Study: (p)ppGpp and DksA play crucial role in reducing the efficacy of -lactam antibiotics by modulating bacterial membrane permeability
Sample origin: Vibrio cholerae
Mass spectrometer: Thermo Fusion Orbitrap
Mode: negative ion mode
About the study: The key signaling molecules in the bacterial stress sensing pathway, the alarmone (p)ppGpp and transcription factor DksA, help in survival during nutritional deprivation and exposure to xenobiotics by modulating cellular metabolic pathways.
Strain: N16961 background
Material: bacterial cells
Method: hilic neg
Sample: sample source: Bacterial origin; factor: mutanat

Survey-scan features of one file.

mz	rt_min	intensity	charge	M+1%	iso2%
175.061	2.92	1.3e4	-	-	-
443.251	2.92	1.2e4	-	-	-
72.993	2.92	1.2e4	-	-	-
158.912	2.92	8.7e3	-	-	-
380.889	2.92	6.9e3	-	-	-
113.061	2.92	6.8e3	-	-	-
195.051	2.94	5.2e4	-	-	-
301.141	2.94	2.5e4	-	-	-
276.103	2.94	2.0e4	-	-	-
135.045	2.94	1.9e4	-	-	-
207.051	2.94	1.7e4	-	-	-
467.244	2.94	1.7e4	1	38	-
192.051	2.94	1.5e4	-	-	-
201.054	2.94	1.4e4	-	-	-
284.162	2.94	1.4e4	-	-	-
279.233	2.94	1.4e4	-	-	-
252.970	2.94	1.2e4	-	-	-
289.053	2.94	1.0e4	-	-	-
160.911	2.94	8.2e3	-	-	-
277.992	2.94	6.5e3	-	-	-
136.040	2.94	6.5e3	-	-	-
169.877	2.94	6.2e3	-	-	-
715.512	2.94	5.6e3	-	-	-
71.014	2.97	6.5e4	-	-	-
177.004	2.97	4.6e4	-	-	-
191.056	2.97	3.2e4	-	-	-
141.924	2.97	2.5e4	-	-	-
98.967	2.97	2.5e4	-	-	-
242.986	2.97	2.2e4	-	-	-
216.088	2.97	2.1e4	-	-	-
246.098	2.97	2.1e4	-	-	-
162.042	2.97	1.9e4	-	-	-
166.051	2.97	1.6e4	-	-	-
375.131	2.97	1.6e4	-	-	-
117.929	2.97	1.4e4	-	-	-
171.008	2.97	1.3e4	-	-	-
109.041	2.97	1.2e4	-	-	-
136.034	2.97	1.2e4	-	-	-
221.009	2.97	1.2e4	-	-	-
255.089	2.97	1.0e4	-	-	-
171.077	2.97	7.6e3	-	-	-
190.037	2.97	7.0e3	-	-	-
108.021	2.97	5.9e3	-	-	-
311.169	3.00	6.3e4	-	-	-
258.764	3.00	5.8e4	-	-	-
332.697	3.00	5.6e4	-	-	-
92.928	3.00	5.2e4	-	-	-
257.089	3.00	4.9e4	1	11	-
256.767	3.00	4.5e4	-	-	-
184.831	3.00	4.2e4	-	-	-
182.834	3.00	4.2e4	-	-	-
334.694	3.00	4.1e4	-	-	-
94.925	3.00	3.9e4	-	-	-
112.896	3.00	3.7e4	-	-	-
135.921	3.00	3.4e4	-	-	-
260.762	3.00	3.3e4	-	-	-
411.108	3.00	3.2e4	-	-	-
241.217	3.00	3.0e4	-	-	-
316.723	3.00	2.7e4	-	-	-
406.630	3.00	2.4e4	-	-	-
297.153	3.00	2.4e4	-	-	-
119.947	3.00	2.4e4	-	-	-
318.720	3.00	2.3e4	-	-	-
493.231	3.00	2.0e4	-	-	-
314.726	3.00	2.0e4	-	-	-
336.692	3.00	1.8e4	-	-	-
408.627	3.00	1.7e4	-	-	-
331.162	3.00	1.6e4	-	-	-
135.971	3.00	1.6e4	-	-	-
223.082	3.00	1.6e4	-	-	-
242.790	3.00	1.6e4	-	-	-
137.918	3.00	1.4e4	-	-	-
186.829	3.00	1.4e4	-	-	-
480.562	3.00	1.4e4	-	-	-
329.153	3.00	1.3e4	-	-	-
288.893	3.00	1.3e4	-	-	-
177.092	3.00	1.3e4	-	-	-
165.041	3.00	1.2e4	-	-	-
227.033	3.00	1.2e4	-	-	-
172.061	3.00	1.2e4	-	-	-
179.035	3.00	1.1e4	-	-	-
240.793	3.00	1.1e4	-	-	-
413.105	3.00	1.0e4	-	-	-
322.081	3.00	1.0e4	-	-	-
359.716	3.00	1.0e4	-	-	-
248.044	3.00	1.0e4	-	-	-
415.220	3.00	9.6e3	-	-	-
162.940	3.00	9.6e3	-	-	-
146.966	3.00	9.4e3	-	-	-
244.788	3.00	9.3e3	-	-	-
216.908	3.00	9.3e3	-	-	-
166.860	3.00	9.2e3	-	-	-
435.152	3.00	7.9e3	-	-	-
141.092	3.00	6.9e3	-	-	-
121.944	3.00	6.5e3	-	-	-
207.139	3.00	6.4e3	-	-	-
114.980	3.00	6.4e3	-	-	-
406.949	3.00	6.3e3	-	-	-
72.009	3.00	6.0e3	-	-	-
205.160	3.03	2.8e4	-	-	-
